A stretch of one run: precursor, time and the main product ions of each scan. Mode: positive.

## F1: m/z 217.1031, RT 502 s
m/z 97.993 16% | 111.015 8% | 169.954 16% | 183.110 24% | 199.844 4% | 217.103 100%

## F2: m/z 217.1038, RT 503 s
m/z 127.036 22% | 137.012 17% | 148.020 25% | 181.810 8% | 201.110 17% | 217.107 100%

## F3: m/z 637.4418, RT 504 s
m/z 95.052 52% | 143.106 41% | 153.094 39% | 173.092 71% | 193.096 46% | 207.096 63% | 225.154 37% | 243.184 41% | 245.094 34% | 263.199 48% | 271.228 41% | 277.187 47% | 286.997 39% | 295.190 64% | 313.280 54% | 320.246 36% | 322.205 36% | 325.146 35% | 328.250 47% | 342.304 41% | 353.296 49% | 363.189 73% | 378.189 35% | 382.218 51% | 419.329 41% | 449.340 35% | 456.258 38% | 485.821 46% | 495.309 46% | 523.341 35% | 549.272 35% | 557.472 38% | 619.478 40% | 635.300 44% | 635.422 56% | 635.451 100%

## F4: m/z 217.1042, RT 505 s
m/z 96.088 11% | 98.003 12% | 128.866 4% | 133.927 9% | 169.989 5% | 193.008 8% | 206.034 7% | 210.916 7% | 217.106 100%

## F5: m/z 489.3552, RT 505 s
m/z 93.066 2% | 111.050 3% | 111.080 3% | 140.090 3% | 147.113 5% | 176.109 3% | 195.142 3% | 212.138 2% | 217.123 3% | 231.054 3% | 233.114 73% | 234.117 9% | 235.131 8% | 266.193 3% | 295.156 3% | 306.138 4% | 322.089 2% | 331.197 3% | 419.177 2% | 487.343 10% | 487.375 5% | 487.412 2% | 489.352 100%

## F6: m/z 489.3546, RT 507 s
m/z 101.113 6% | 133.061 6% | 139.043 4% | 151.039 4% | 161.096 5% | 161.131 5% | 163.114 4% | 169.108 4% | 173.132 6% | 177.125 5% | 179.135 5% | 195.136 13% | 196.142 5% | 199.126 4% | 212.139 5% | 221.162 7% | 223.132 5% | 233.114 99% | 234.117 14% | 235.133 21% | 237.000 5% | 256.072 5% | 274.142 4% | 296.171 4% | 308.254 4% | 341.241 5% | 355.274 6% | 362.201 5% | 371.289 4% | 413.378 8% | 452.389 7% | 473.324 5% | 486.376 4% | 487.355 7% | 487.391 7% | 489.351 100%

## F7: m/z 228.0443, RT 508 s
m/z 125.099 15% | 173.035 11% | 200.974 11% | 205.072 13% | 209.193 10% | 210.149 10% | 211.171 8% | 220.898 6% | 228.044 100%

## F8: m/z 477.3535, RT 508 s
m/z 93.072 11% | 107.085 7% | 127.107 6% | 145.101 5% | 149.131 7% | 151.110 8% | 151.145 5% | 155.102 5% | 157.104 6% | 159.117 7% | 165.062 9% | 177.113 8% | 178.043 8% | 181.087 5% | 187.157 11% | 197.078 6% | 207.136 9% | 223.064 6% | 239.108 5% | 245.110 7% | 247.088 6% | 250.083 6% | 261.028 5% | 325.151 7% | 339.271 5% | 353.130 5% | 373.131 5% | 419.253 8% | 421.339 9% | 424.176 9% | 433.297 6% | 435.330 6% | 439.308 6% | 475.331 9% | 475.403 7% | 477.352 100%

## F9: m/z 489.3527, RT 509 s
m/z 117.997 14% | 133.105 18% | 137.097 12% | 147.080 12% | 161.101 13% | 173.076 18% | 173.128 19% | 195.001 21% | 197.149 19% | 201.096 22% | 203.057 20% | 207.094 15% | 233.113 100% | 235.134 33% | 246.076 15% | 263.199 13% | 286.105 18% | 305.129 37% | 306.140 32% | 311.274 14% | 358.273 14% | 361.197 70% | 368.270 13% | 404.358 16% | 406.161 14% | 408.136 15% | 413.374 18% | 415.268 15% | 417.249 35% | 419.176 25% | 431.387 12% | 473.315 55% | 474.319 29% | 486.286 17% | 487.357 21% | 489.351 81%

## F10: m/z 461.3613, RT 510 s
m/z 160.110 8% | 167.000 6% | 171.040 5% | 171.109 4% | 175.931 4% | 203.102 5% | 205.120 23% | 206.120 11% | 207.179 6% | 215.062 5% | 227.817 6% | 233.910 7% | 235.238 4% | 248.212 4% | 249.143 4% | 256.205 5% | 263.076 4% | 278.169 5% | 281.263 7% | 291.075 5% | 295.206 4% | 307.187 5% | 311.197 4% | 346.242 6% | 353.206 5% | 379.229 4% | 381.203 4% | 401.182 5% | 410.172 6% | 417.327 7% | 417.367 5% | 426.268 5% | 431.346 5% | 441.356 4% | 459.341 11% | 461.357 100%

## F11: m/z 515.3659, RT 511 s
m/z 83.047 11% | 136.092 8% | 137.133 11% | 179.036 8% | 181.124 9% | 189.161 11% | 196.105 10% | 199.174 9% | 211.106 8% | 212.098 7% | 213.145 9% | 215.122 15% | 219.174 13% | 226.043 9% | 233.114 74% | 234.118 7% | 246.073 7% | 259.095 8% | 261.146 29% | 262.151 10% | 281.189 13% | 293.177 10% | 321.245 8% | 329.188 12% | 333.162 8% | 341.040 8% | 357.237 8% | 371.316 12% | 477.367 11% | 495.444 8% | 498.374 7% | 499.371 7% | 513.340 14% | 513.406 23% | 513.470 11% | 515.372 100%

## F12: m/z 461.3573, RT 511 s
m/z 95.049 10% | 97.063 7% | 99.118 8% | 111.080 12% | 125.064 10% | 129.069 10% | 133.084 9% | 151.071 10% | 151.109 7% | 161.131 8% | 171.097 8% | 205.117 50% | 227.189 8% | 239.241 9% | 251.073 8% | 254.194 6% | 288.095 14% | 326.283 6% | 336.107 6% | 345.289 12% | 347.189 6% | 373.134 12% | 415.198 8% | 416.258 9% | 419.191 6% | 420.198 7% | 439.218 7% | 440.159 6% | 441.363 10% | 442.254 7% | 443.396 17% | 444.397 6% | 445.290 7% | 459.324 11% | 459.358 14% | 461.357 100%

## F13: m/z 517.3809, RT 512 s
m/z 91.056 11% | 107.084 14% | 122.080 16% | 149.101 12% | 155.078 10% | 203.136 9% | 218.147 13% | 228.123 9% | 229.141 10% | 233.111 33% | 234.119 22% | 235.143 9% | 238.101 9% | 240.978 9% | 250.962 10% | 257.195 10% | 259.130 12% | 261.113 8% | 261.151 72% | 262.151 15% | 327.137 11% | 350.188 9% | 355.322 9% | 389.167 13% | 391.383 10% | 401.298 9% | 406.296 9% | 411.357 8% | 427.295 9% | 435.155 9% | 435.356 12% | 436.139 9% | 455.202 10% | 514.412 13% | 515.379 85% | 517.385 100%

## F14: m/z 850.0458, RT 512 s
m/z 133.083 14% | 159.080 14% | 165.087 10% | 185.133 14% | 209.150 13% | 241.162 19% | 248.918 11% | 253.072 13% | 281.247 12% | 283.262 30% | 299.928 16% | 301.055 10% | 301.303 11% | 357.192 12% | 359.151 13% | 377.206 12% | 379.287 12% | 411.345 10% | 429.197 11% | 433.229 21% | 437.359 14% | 445.122 13% | 463.338 12% | 479.365 11% | 577.344 11% | 584.001 13% | 806.523 12% | 807.998 100% | 809.007 24% | 824.075 11% | 846.602 14% | 847.518 12% | 847.568 21% | 848.401 11% | 848.507 22% | 850.048 60%

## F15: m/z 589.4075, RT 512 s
m/z 109.104 7% | 125.094 5% | 137.114 6% | 183.101 6% | 193.086 6% | 199.143 5% | 200.118 6% | 209.095 5% | 219.082 6% | 227.163 6% | 233.159 6% | 237.104 4% | 239.163 5% | 247.062 5% | 281.224 6% | 295.207 4% | 307.091 5% | 331.157 9% | 332.194 4% | 333.167 23% | 335.218 5% | 347.260 4% | 359.709 5% | 366.166 4% | 409.334 5% | 427.364 5% | 475.188 5% | 526.316 4% | 527.324 5% | 546.397 5% | 551.446 5% | 553.433 6% | 586.488 6% | 587.296 5% | 587.415 25% | 589.409 100%

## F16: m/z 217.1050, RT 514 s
m/z 169.993 13% | 217.104 100%

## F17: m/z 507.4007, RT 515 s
m/z 121.098 11% | 123.078 10% | 151.110 14% | 153.047 12% | 163.109 17% | 175.111 10% | 175.142 13% | 181.053 14% | 183.113 12% | 201.030 11% | 223.069 11% | 223.104 12% | 223.141 26% | 224.141 14% | 224.168 9% | 239.149 13% | 252.943 10% | 266.259 14% | 267.228 14% | 302.011 9% | 305.177 9% | 331.056 14% | 338.106 12% | 362.751 12% | 383.150 16% | 391.394 11% | 406.196 11% | 419.172 10% | 442.186 17% | 442.528 16% | 483.190 12% | 487.400 12% | 504.267 13% | 505.332 26% | 505.384 26% | 507.396 100%

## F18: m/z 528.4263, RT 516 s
m/z 81.069 13% | 91.056 10% | 123.122 14% | 129.058 12% | 149.095 17% | 167.104 43% | 173.095 12% | 175.115 16% | 179.108 14% | 189.090 13% | 191.106 45% | 192.112 10% | 196.140 11% | 203.179 10% | 209.117 83% | 210.118 18% | 218.110 11% | 227.132 23% | 228.043 11% | 239.155 12% | 243.179 11% | 253.132 10% | 264.162 13% | 275.121 11% | 290.186 11% | 387.468 10% | 480.799 11% | 493.386 100% | 494.401 15% | 509.400 12% | 511.397 77% | 512.401 16% | 513.385 14% | 525.418 10% | 526.284 14% | 528.432 65%

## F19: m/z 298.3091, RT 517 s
m/z 97.105 100% | 190.872 70% | 192.024 61% | 202.064 41% | 240.242 61% | 245.226 76% | 256.265 54% | 260.123 79% | 283.167 52% | 290.088 59%

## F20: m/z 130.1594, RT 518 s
m/z 121.966 100% | 130.158 86%

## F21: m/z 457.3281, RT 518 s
m/z 95.051 13% | 97.063 11% | 99.041 6% | 117.092 4% | 153.094 4% | 157.103 4% | 157.116 5% | 161.096 7% | 177.132 5% | 183.131 6% | 201.087 14% | 217.114 7% | 218.082 6% | 221.079 4% | 227.176 7% | 229.092 7% | 230.203 5% | 233.190 6% | 254.161 5% | 257.223 6% | 269.132 5% | 297.247 4% | 328.107 4% | 333.175 5% | 343.297 4% | 395.158 6% | 395.186 5% | 421.373 4% | 440.301 4% | 441.204 3% | 441.314 3% | 441.378 7% | 455.123 4% | 455.281 9% | 455.341 6% | 457.333 100%

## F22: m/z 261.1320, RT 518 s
m/z 161.103 100% | 164.046 64% | 167.104 57% | 203.892 69% | 207.136 62% | 227.126 96% | 229.113 78% | 239.091 96%

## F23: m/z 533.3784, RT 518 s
m/z 126.981 2% | 149.024 1% | 149.099 1% | 167.106 2% | 174.140 2% | 179.102 2% | 192.106 2% | 193.125 3% | 203.077 2% | 209.154 3% | 211.120 2% | 252.166 2% | 261.180 1% | 261.222 2% | 274.196 1% | 282.273 3% | 302.087 1% | 303.107 2% | 306.131 2% | 307.134 1% | 308.976 3% | 331.225 2% | 381.319 2% | 387.141 2% | 393.225 1% | 395.310 2% | 398.197 2% | 429.366 1% | 430.369 2% | 489.355 2% | 495.407 5% | 496.385 2% | 517.399 1% | 531.275 2% | 531.372 6% | 533.380 100%

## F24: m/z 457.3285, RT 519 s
m/z 95.051 11% | 97.065 18% | 99.040 5% | 109.061 13% | 133.099 14% | 157.098 10% | 165.052 7% | 165.085 12% | 166.102 10% | 201.091 35% | 202.085 12% | 203.063 10% | 210.129 11% | 233.232 11% | 275.287 9% | 295.196 13% | 303.225 9% | 332.680 3% | 370.998 10% | 373.223 5% | 374.347 13% | 387.282 7% | 407.285 7% | 415.363 8% | 438.369 10% | 441.396 9% | 450.003 10% | 455.286 11% | 457.325 100%

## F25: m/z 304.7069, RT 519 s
m/z 95.081 92% | 135.089 84% | 170.018 55% | 212.229 74% | 213.117 75% | 215.146 100% | 219.023 40% | 229.063 82% | 229.082 79% | 236.041 74% | 247.045 81% | 261.032 55% | 269.068 69% | 273.173 66% | 289.080 42% | 303.154 66% | 303.186 58%

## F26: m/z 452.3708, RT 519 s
m/z 86.098 32% | 97.024 27% | 98.064 21% | 109.102 30% | 111.046 26% | 135.083 43% | 177.163 23% | 179.105 100% | 191.000 23% | 197.043 11% | 206.997 14% | 223.873 9% | 227.187 21% | 231.214 23% | 251.050 24% | 261.172 19% | 263.157 22% | 267.276 23% | 269.222 25% | 277.123 17% | 309.908 14% | 313.282 17% | 346.218 28% | 391.945 26% | 405.237 28% | 411.115 18% | 413.208 22% | 413.264 41% | 427.282 18% | 435.357 21% | 436.329 32% | 450.246 32%

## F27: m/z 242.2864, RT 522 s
m/z 107.967 14% | 125.105 9% | 173.070 4% | 242.283 100%

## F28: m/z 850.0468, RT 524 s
m/z 175.130 8% | 180.053 7% | 194.131 7% | 205.160 5% | 213.118 7% | 221.117 6% | 225.035 7% | 253.123 6% | 261.132 6% | 315.194 6% | 317.250 5% | 339.175 6% | 351.265 9% | 353.185 6% | 359.023 10% | 361.192 9% | 371.100 8% | 407.206 8% | 431.189 6% | 433.253 6% | 435.353 6% | 441.300 6% | 446.126 5% | 477.342 7% | 491.305 7% | 493.414 6% | 495.702 9% | 555.370 9% | 655.964 7% | 667.495 6% | 807.996 100% | 809.011 11% | 809.996 11% | 847.557 16% | 848.538 9% | 850.036 31%

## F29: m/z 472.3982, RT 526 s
m/z 95.083 46% | 97.066 100% | 97.099 48% | 111.114 32% | 121.104 27% | 125.055 38% | 141.050 38% | 143.071 54% | 153.130 35% | 171.096 30% | 181.156 35% | 191.108 29% | 191.179 30% | 208.098 53% | 215.170 30% | 218.204 39% | 247.149 30% | 288.091 44% | 301.092 29% | 304.935 39% | 309.200 29% | 311.199 33% | 314.198 33% | 329.296 58% | 333.236 27% | 391.976 29% | 392.342 27% | 405.174 32% | 412.340 33% | 428.174 45% | 431.189 26% | 437.354 51% | 455.378 45% | 456.249 43% | 469.400 60% | 472.397 52%

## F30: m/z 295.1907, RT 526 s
m/z 93.069 41% | 95.084 40% | 99.080 59% | 101.058 10% | 143.060 52% | 153.095 36% | 168.111 51% | 175.107 34% | 189.016 90% | 195.093 100% | 205.184 28% | 213.113 33% | 219.085 28% | 221.007 58% | 249.040 38% | 249.138 44% | 251.185 37% | 255.228 53% | 259.173 71% | 277.166 31% | 277.217 31% | 278.144 50% | 279.177 44% | 280.086 22% | 293.157 43% | 293.210 47%

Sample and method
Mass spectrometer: maXis
Study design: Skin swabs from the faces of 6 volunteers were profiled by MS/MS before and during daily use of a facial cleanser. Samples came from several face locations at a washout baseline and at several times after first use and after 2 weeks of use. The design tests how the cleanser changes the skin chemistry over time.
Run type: blank
Project: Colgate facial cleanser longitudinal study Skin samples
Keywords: Facial cleanser, skin, temporal
